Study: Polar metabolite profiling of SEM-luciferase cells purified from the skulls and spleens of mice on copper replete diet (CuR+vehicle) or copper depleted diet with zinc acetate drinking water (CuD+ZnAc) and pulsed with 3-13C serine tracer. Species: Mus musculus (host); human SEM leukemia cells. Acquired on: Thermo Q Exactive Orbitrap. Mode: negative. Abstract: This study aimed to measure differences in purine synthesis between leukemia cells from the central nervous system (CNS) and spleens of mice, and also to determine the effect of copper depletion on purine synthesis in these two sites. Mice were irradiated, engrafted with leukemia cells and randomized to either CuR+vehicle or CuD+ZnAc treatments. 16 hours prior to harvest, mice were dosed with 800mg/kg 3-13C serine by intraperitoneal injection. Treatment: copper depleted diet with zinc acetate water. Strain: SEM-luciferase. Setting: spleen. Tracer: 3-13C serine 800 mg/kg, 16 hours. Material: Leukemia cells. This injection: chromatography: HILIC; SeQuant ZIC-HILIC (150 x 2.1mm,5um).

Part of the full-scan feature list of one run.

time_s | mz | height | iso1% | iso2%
645 | 196.062 | 1.2e5 | - | -
645 | 154.981 | 1.2e5 | - | -
646 | 390.038 | 1.0e6 | - | -
646 | 207.030 | 2.8e5 | - | -
646 | 154.994 | 2.1e5 | - | -
646 | 495.081 | 1.8e5 | - | -
646 | 237.077 | 1.4e5 | - | -
646 | 592.941 | 1.1e5 | - | -
646 | 136.962 | 1.1e5 | - | -
647 | 368.056 | 4.1e5 | - | -
647 | 331.032 | 2.0e5 | - | -
647 | 124.041 | 1.9e5 | - | -
647 | 127.999 | 1.9e5 | - | -
647 | 114.056 | 1.8e5 | - | -
647 | 493.066 | 1.4e5 | - | -
647 | 461.075 | 1.4e5 | - | -
648 | 451.074 | 6.1e5 | 28 | -
648 | 383.048 | 5.1e5 | - | -
648 | 346.057 | 4.8e5 | - | -
648 | 201.077 | 1.8e5 | - | -
648 | 176.034 | 1.3e5 | - | -
648 | 174.961 | 1.2e5 | - | -
650 | 197.978 | 1.1e6 | - | -
650 | 299.042 | 4.2e5 | - | -
650 | 221.031 | 2.7e5 | - | -
650 | 347.044 | 1.6e5 | - | -
650 | 211.002 | 1.5e5 | - | -
650 | 82.030 | 1.1e5 | - | -
651 | 367.053 | 2.6e6 | - | -
651 | 377.074 | 2.1e5 | - | -
651 | 297.244 | 1.6e5 | - | -
651 | 243.052 | 1.6e5 | - | -
651 | 232.041 | 1.6e5 | - | -
652 | 245.031 | 1.7e6 | 10 | -
652 | 275.041 | 8.8e5 | - | -
652 | 408.060 | 5.1e5 | - | -
652 | 357.048 | 5.0e5 | - | -
652 | 263.041 | 3.1e5 | - | -
652 | 465.090 | 3.0e5 | - | -
652 | 226.997 | 2.3e5 | - | -
652 | 260.993 | 1.9e5 | - | -
652 | 112.041 | 1.8e5 | - | -
652 | 100.004 | 1.7e5 | - | -
652 | 185.046 | 1.4e5 | - | -
652 | 222.041 | 1.4e5 | - | -
652 | 166.023 | 1.2e5 | - | -
652 | 150.002 | 1.2e5 | - | -
652 | 186.114 | 1.0e5 | - | -
653 | 341.074 | 2.8e6 | 14 | -
653 | 539.070 | 2.2e5 | - | -
653 | 180.031 | 1.8e5 | - | -
653 | 381.982 | 1.6e5 | - | -
653 | 197.970 | 1.4e5 | - | -
653 | 289.057 | 1.2e5 | - | -
653 | 391.052 | 1.1e5 | - | -
654 | 335.007 | 2.9e6 | 11 | 4
654 | 197.997 | 1.0e6 | - | -
654 | 291.017 | 3.5e5 | - | -
654 | 293.016 | 2.7e5 | - | -
654 | 263.022 | 2.7e5 | - | -
654 | 288.977 | 1.6e5 | - | -
654 | 139.023 | 1.5e5 | - | -
654 | 311.026 | 1.3e5 | - | -
654 | 167.005 | 1.3e5 | - | -
654 | 365.995 | 1.3e5 | - | -
655 | 334.011 | 6.4e5 | - | -
655 | 152.981 | 2.1e5 | - | -
655 | 377.037 | 1.6e5 | - | -
655 | 109.030 | 1.6e5 | - | -
655 | 415.053 | 1.4e5 | - | -
655 | 245.994 | 1.3e5 | - | -
655 | 199.025 | 1.3e5 | - | -
657 | 303.017 | 1.5e6 | - | -
657 | 302.021 | 4.7e5 | - | -
657 | 183.030 | 2.0e5 | - | -
657 | 173.082 | 1.8e5 | - | -
657 | 579.965 | 1.5e5 | - | -
657 | 95.014 | 1.5e5 | - | -
657 | 237.077 | 1.4e5 | - | -
657 | 153.946 | 1.3e5 | - | -
658 | 295.031 | 1.0e6 | - | -
658 | 337.023 | 4.0e5 | - | -
659 | 319.012 | 8.7e5 | - | -
659 | 149.009 | 7.0e5 | - | -
659 | 246.991 | 5.5e5 | - | -
659 | 232.010 | 2.2e5 | - | -
659 | 318.016 | 2.2e5 | - | -
659 | 184.986 | 2.0e5 | - | -
659 | 216.052 | 1.7e5 | - | -
659 | 341.110 | 1.2e5 | - | -
659 | 351.013 | 1.1e5 | - | -
660 | 578.962 | 7.1e5 | - | -
660 | 135.035 | 3.3e5 | - | -
660 | 449.039 | 3.0e5 | - | -
660 | 231.052 | 2.7e5 | - | -
660 | 135.045 | 1.6e5 | - | -
660 | 347.027 | 1.6e5 | - | -
660 | 139.015 | 1.5e5 | - | -
660 | 304.021 | 1.5e5 | - | -
660 | 205.036 | 1.4e5 | - | -
660 | 221.155 | 1.3e5 | - | -
660 | 198.013 | 1.1e5 | - | -
661 | 343.032 | 4.6e5 | - | -
661 | 237.125 | 2.3e5 | - | -
661 | 112.004 | 1.7e5 | - | -
661 | 485.097 | 1.6e5 | - | -
661 | 269.031 | 1.4e5 | - | -
661 | 290.033 | 1.0e5 | - | -
662 | 285.026 | 1.1e6 | - | -
662 | 541.087 | 4.9e5 | - | -
662 | 375.039 | 3.8e5 | - | -
662 | 195.030 | 2.7e5 | - | -
662 | 351.058 | 2.1e5 | - | -
662 | 211.025 | 1.7e5 | - | -
662 | 380.987 | 1.7e5 | - | -
662 | 203.057 | 1.6e5 | - | -
662 | 166.051 | 1.4e5 | - | -
662 | 114.936 | 1.4e5 | - | -
662 | 297.244 | 1.3e5 | - | -
662 | 365.074 | 1.3e5 | - | -
662 | 158.018 | 1.2e5 | - | -
662 | 196.026 | 1.2e5 | - | -
662 | 129.092 | 1.2e5 | - | -
662 | 249.026 | 1.2e5 | - | -
662 | 170.119 | 1.1e5 | - | -
662 | 193.015 | 1.1e5 | - | -
664 | 458.904 | 2.0e6 | - | -
664 | 80.965 | 1.5e6 | - | -
664 | 100.986 | 8.8e5 | - | -
664 | 235.046 | 4.7e5 | - | -
664 | 213.041 | 4.6e5 | - | -
664 | 396.972 | 4.0e5 | - | -
664 | 385.064 | 3.6e5 | - | -
664 | 313.021 | 3.3e5 | - | -
664 | 201.004 | 2.7e5 | - | -
664 | 249.062 | 2.6e5 | - | -
664 | 558.114 | 2.6e5 | - | -
664 | 171.103 | 2.4e5 | - | -
664 | 407.064 | 2.3e5 | - | -
664 | 223.025 | 1.7e5 | - | -
664 | 440.087 | 1.5e5 | - | -
664 | 196.062 | 1.2e5 | - | -
664 | 116.007 | 1.2e5 | - | -
665 | 197.996 | 1.1e6 | - | -
665 | 460.902 | 9.5e5 | 19 | -
665 | 265.057 | 6.8e5 | - | -
665 | 154.003 | 5.7e5 | - | -
665 | 181.015 | 5.1e5 | - | -
665 | 241.036 | 2.5e5 | - | -
665 | 570.999 | 2.5e5 | - | -
665 | 181.026 | 2.2e5 | - | -
665 | 130.051 | 2.0e5 | - | -
665 | 427.074 | 1.9e5 | - | -
665 | 125.900 | 1.9e5 | - | -
665 | 166.023 | 1.7e5 | - | -
665 | 278.999 | 1.7e5 | - | -
665 | 366.041 | 1.6e5 | - | -
665 | 215.978 | 1.4e5 | - | -
665 | 116.960 | 1.3e5 | - | -
665 | 112.999 | 1.2e5 | - | -
665 | 201.077 | 1.2e5 | - | -
665 | 196.979 | 8.8e4 | - | -
666 | 335.044 | 3.3e5 | - | -
666 | 505.065 | 2.6e5 | - | -
666 | 101.036 | 2.2e5 | - | -
666 | 433.064 | 1.8e5 | - | -
666 | 127.040 | 1.3e5 | - | -
666 | 240.052 | 9.8e4 | - | -
667 | 112.988 | 1.4e6 | - | -
667 | 153.990 | 5.1e5 | - | -
667 | 459.907 | 3.5e5 | - | -
667 | 243.063 | 2.1e5 | - | -
667 | 101.061 | 2.1e5 | - | -
667 | 259.055 | 1.9e5 | - | -
667 | 232.041 | 1.9e5 | - | -
667 | 155.990 | 1.5e5 | - | -
667 | 355.032 | 1.4e5 | - | -
667 | 402.012 | 1.4e5 | - | -
667 | 194.047 | 1.3e5 | - | -
667 | 131.072 | 1.1e5 | - | -
668 | 425.074 | 3.6e5 | - | -
668 | 362.994 | 2.9e5 | - | -
668 | 200.998 | 1.9e5 | - | -
668 | 123.057 | 1.1e5 | - | -
668 | 393.069 | 9.8e4 | - | -
668 | 201.982 | 9.3e4 | - | -
669 | 426.071 | 1.3e6 | - | -
669 | 197.997 | 1.3e6 | - | -
669 | 219.969 | 4.7e5 | - | -
669 | 477.070 | 4.3e5 | - | -
669 | 523.076 | 3.9e5 | - | -
669 | 454.093 | 1.7e5 | - | -
669 | 237.077 | 1.6e5 | - | -
669 | 143.072 | 1.5e5 | - | -
669 | 283.010 | 1.3e5 | - | -
669 | 151.040 | 1.3e5 | - | -
669 | 236.106 | 1.3e5 | - | -
671 | 305.052 | 1.1e6 | 10 | -
671 | 175.033 | 4.8e5 | - | -
671 | 219.051 | 1.4e5 | - | -
671 | 171.067 | 1.3e5 | - | -
671 | 269.132 | 1.2e5 | - | -
671 | 317.053 | 1.1e5 | - | -
672 | 279.036 | 1.1e6 | - | -
672 | 390.983 | 9.1e5 | - | -
672 | 193.036 | 5.5e5 | - | -
672 | 270.992 | 3.5e5 | - | -
672 | 389.986 | 2.3e5 | - | -
672 | 200.003 | 2.1e5 | - | -
672 | 380.051 | 2.0e5 | - | -
672 | 298.157 | 2.0e5 | - | -
672 | 395.084 | 1.9e5 | - | -
672 | 490.458 | 9.6e4 | - | -
673 | 313.005 | 3.1e6 | - | -
673 | 393.049 | 9.3e5 | 12 | -
673 | 312.008 | 8.6e5 | - | -
673 | 175.018 | 4.2e5 | - | -
673 | 135.045 | 1.6e5 | - | -
673 | 185.046 | 1.5e5 | - | -
673 | 174.963 | 1.3e5 | - | -
673 | 522.079 | 1.3e5 | - | -
673 | 232.925 | 1.3e5 | - | -
673 | 186.041 | 1.2e5 | - | -
673 | 409.063 | 9.6e4 | - | -
674 | 350.046 | 2.0e5 | - | -
674 | 144.997 | 2.0e5 | - | -
674 | 183.007 | 1.9e5 | - | -
674 | 273.062 | 1.9e5 | - | -
674 | 391.089 | 1.7e5 | - | -
674 | 135.051 | 1.3e5 | - | -
674 | 297.245 | 1.2e5 | - | -
675 | 140.981 | 3.2e5 | - | -
675 | 100.004 | 1.7e5 | - | -
675 | 301.021 | 1.4e5 | - | -
675 | 391.983 | 1.1e5 | - | -
675 | 426.044 | 1.1e5 | - | -
675 | 150.002 | 1.0e5 | - | -
676 | 87.009 | 1.6e6 | - | -
676 | 409.100 | 1.5e6 | 17 | -
676 | 427.055 | 1.1e6 | 14 | -
676 | 426.058 | 2.9e5 | - | -
676 | 441.051 | 2.8e5 | - | -
676 | 142.051 | 1.9e5 | - | -
676 | 207.051 | 1.7e5 | - | -
676 | 237.026 | 1.6e5 | - | -
678 | 392.053 | 2.7e5 | - | -
678 | 283.068 | 2.7e5 | - | -
678 | 485.060 | 2.0e5 | - | -
678 | 304.000 | 1.9e5 | - | -
678 | 340.983 | 1.4e5 | - | -
678 | 247.007 | 1.3e5 | - | -
678 | 179.020 | 9.7e4 | - | -
679 | 349.042 | 1.3e6 | - | -
679 | 100.988 | 5.5e5 | - | -
679 | 277.019 | 2.6e5 | - | -
679 | 143.035 | 2.0e5 | - | -
679 | 505.084 | 1.8e5 | - | -
680 | 306.016 | 2.2e6 | - | -
680 | 88.985 | 7.0e5 | - | -
680 | 186.965 | 6.0e5 | - | -
680 | 365.018 | 5.5e5 | - | -
680 | 235.027 | 2.3e5 | - | -
680 | 277.145 | 1.9e5 | - | -
680 | 364.022 | 1.3e5 | - | -
681 | 96.960 | 2.3e6 | - | -
681 | 321.009 | 7.1e5 | - | -
681 | 391.053 | 6.8e5 | - | -
681 | 381.050 | 6.7e5 | - | -
681 | 304.997 | 6.6e5 | - | -
681 | 233.012 | 3.3e5 | - | -
681 | 261.006 | 3.2e5 | - | -
681 | 328.981 | 2.2e5 | - | -
681 | 131.999 | 2.1e5 | - | -
681 | 126.944 | 1.7e5 | - | -
681 | 208.948 | 1.6e5 | - | -
681 | 300.914 | 1.2e5 | - | -
682 | 298.918 | 2.0e6 | - | -
682 | 128.968 | 1.3e6 | 16 | 20
682 | 204.980 | 9.7e5 | - | -
682 | 288.005 | 4.9e5 | - | -
682 | 263.022 | 4.7e5 | - | -
682 | 245.012 | 4.6e5 | - | -
682 | 322.972 | 3.9e5 | - | -
682 | 269.943 | 2.3e5 | - | -
682 | 214.000 | 2.1e5 | - | -
682 | 154.948 | 1.9e5 | - | -
682 | 454.093 | 1.6e5 | - | -
682 | 155.990 | 1.5e5 | - | -
682 | 114.985 | 1.4e5 | - | -
682 | 157.087 | 1.3e5 | - | -
682 | 223.025 | 9.3e4 | - | -
683 | 273.007 | 2.7e6 | 7 | -
683 | 132.995 | 8.9e5 | - | -
683 | 209.976 | 7.5e5 | - | -
683 | 272.010 | 7.0e5 | - | -
683 | 290.948 | 6.9e5 | - | -
683 | 200.953 | 5.2e5 | - | -
683 | 291.017 | 4.8e5 | - | -
683 | 175.033 | 4.1e5 | - | -
683 | 312.944 | 2.9e5 | - | -
683 | 510.958 | 2.5e5 | - | -
683 | 424.921 | 2.2e5 | - | -
683 | 203.984 | 2.2e5 | - | -
683 | 432.986 | 2.1e5 | - | -
683 | 262.026 | 2.1e5 | - | -
683 | 513.091 | 2.0e5 | - | -
683 | 251.078 | 1.8e5 | - | -
683 | 167.035 | 1.5e5 | - | -
683 | 123.057 | 1.4e5 | - | -
683 | 376.895 | 1.4e5 | - | -
683 | 192.962 | 1.3e5 | - | -
685 | 289.002 | 1.8e6 | 16 | -
685 | 200.966 | 1.3e6 | - | -
685 | 88.985 | 8.3e5 | - | -
685 | 215.057 | 7.9e5 | - | -
685 | 202.942 | 4.3e5 | - | -
685 | 88.965 | 2.9e5 | - | -
685 | 309.017 | 2.3e5 | - | -
685 | 278.999 | 2.1e5 | - | -
685 | 402.926 | 1.6e5 | - | -
685 | 228.922 | 1.4e5 | - | -
685 | 375.058 | 1.2e5 | - | -
685 | 233.067 | 1.2e5 | - | -
685 | 241.218 | 1.2e5 | - | -
685 | 221.155 | 9.7e4 | - | -
686 | 110.970 | 1.8e6 | - | -
686 | 201.041 | 1.3e6 | - | -
686 | 281.016 | 9.2e5 | - | -
686 | 221.939 | 5.7e5 | - | -
686 | 155.035 | 4.4e5 | - | -
686 | 263.005 | 4.3e5 | - | -
686 | 201.022 | 2.6e5 | - | -
686 | 211.972 | 2.0e5 | - | -
686 | 109.030 | 1.0e5 | - | -
687 | 288.950 | 2.3e6 | - | -
687 | 335.063 | 4.1e5 | - | -
687 | 289.950 | 3.0e5 | - | -
687 | 88.993 | 2.5e5 | - | -
687 | 164.018 | 1.7e5 | - | -
687 | 88.993 | 1.6e5 | - | -
687 | 222.041 | 1.6e5 | - | -
687 | 148.994 | 1.4e5 | - | -
687 | 212.969 | 1.4e5 | - | -
687 | 140.012 | 1.4e5 | - | -
687 | 130.051 | 1.3e5 | - | -
687 | 130.015 | 1.2e5 | - | -
687 | 268.047 | 9.7e4 | - | -
688 | 265.021 | 2.7e6 | 12 | -
688 | 112.988 | 1.4e6 | - | -
688 | 203.020 | 8.1e5 | - | -
688 | 205.000 | 7.4e5 | - | -
688 | 88.991 | 6.4e5 | - | -
688 | 118.942 | 6.2e5 | - | -
688 | 366.971 | 1.8e5 | - | -
688 | 150.963 | 1.8e5 | - | -
688 | 173.027 | 1.7e5 | - | -
688 | 207.051 | 1.4e5 | - | -
688 | 151.040 | 1.3e5 | - | -
688 | 163.040 | 1.2e5 | - | -
688 | 320.915 | 1.1e5 | - | -
688 | 271.939 | 9.3e4 | - | -
689 | 287.954 | 5.4e5 | - | -
689 | 366.928 | 2.6e5 | - | -
689 | 93.035 | 1.5e5 | - | -
689 | 169.008 | 1.0e5 | - | -
690 | 408.048 | 1.5e6 | - | -
690 | 270.940 | 6.8e5 | - | -
690 | 308.073 | 3.3e5 | - | -
690 | 423.079 | 2.3e5 | - | -
690 | 348.917 | 1.9e5 | - | -
690 | 399.060 | 1.7e5 | - | -
690 | 172.971 | 1.6e5 | - | -
690 | 471.100 | 1.0e5 | - | -
692 | 197.911 | 2.9e5 | - | -
692 | 382.966 | 2.1e5 | - | -
692 | 166.976 | 1.9e5 | - | -
692 | 307.032 | 1.4e5 | - | -
692 | 160.026 | 1.3e5 | - | -
692 | 178.052 | 1.2e5 | - | -
692 | 427.074 | 1.1e5 | - | -
693 | 197.996 | 1.0e6 | - | -
693 | 208.938 | 2.7e5 | - | -
693 | 198.060 | 2.6e5 | - | -
693 | 425.095 | 2.3e5 | - | -
693 | 136.004 | 1.7e5 | - | -
693 | 224.057 | 1.6e5 | - | -
693 | 365.074 | 1.5e5 | - | -
693 | 431.027 | 1.4e5 | - | -
693 | 341.110 | 1.1e5 | - | -
693 | 125.036 | 1.1e5 | - | -
694 | 303.037 | 1.0e6 | 16 | -
694 | 98.967 | 5.9e5 | - | -
694 | 617.156 | 4.6e5 | 31 | -
694 | 235.010 | 1.9e5 | - | -
694 | 611.148 | 1.5e5 | - | -
694 | 189.005 | 1.1e5 | - | -
695 | 285.026 | 3.1e5 | - | -
695 | 231.015 | 2.7e5 | - | -
695 | 198.955 | 2.0e5 | - | -
695 | 81.046 | 1.3e5 | - | -
